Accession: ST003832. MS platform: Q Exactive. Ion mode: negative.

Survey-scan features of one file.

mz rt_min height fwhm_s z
117.020 0.14 4.4e5 9 -
117.929 0.16 8.8e4 17 -
128.036 0.19 1.9e5 9 1
192.912 0.19 5.2e4 17 -
350.862 0.21 4.1e4 13 1
117.020 0.32 4.2e5 8 -
121.030 0.42 1.9e5 17 -
166.055 0.45 5.2e5 28 -
135.030 0.52 4.8e5 8 -
166.055 0.60 4.9e5 5 -
117.020 0.65 4.5e5 17 -
135.030 0.78 4.4e5 6 -
166.055 0.81 5.1e5 5 -
135.030 0.96 4.8e5 20 -
117.020 0.99 4.7e5 6 -
135.945 1.17 2.0e5 279 -
128.036 1.25 1.6e5 61 -
143.108 1.25 1.3e5 19 -
166.055 1.33 5.2e5 125 -
907.539 1.40 5.0e4 8 -
747.523 1.43 3.0e5 11 -
810.536 1.43 2.9e5 11 1
834.535 1.43 2.3e5 9 1
838.569 1.43 1.6e5 15 1
865.511 1.43 1.4e5 9 1
819.525 1.43 1.2e5 8 1
867.525 1.43 9.5e4 9 1
534.303 1.43 9.3e4 15 1
773.542 1.43 7.4e4 9 -
745.508 1.43 6.3e4 9 -
841.511 1.43 6.3e4 11 1
769.511 1.43 5.8e4 8 1
843.526 1.43 5.5e4 9 -
797.540 1.43 5.3e4 6 1
795.525 1.43 5.1e4 8 -
869.539 1.43 5.0e4 9 1
465.305 1.43 4.5e4 8 1
883.542 1.45 5.0e5 12 1
748.536 1.45 4.0e5 23 1
786.537 1.45 2.3e5 14 1
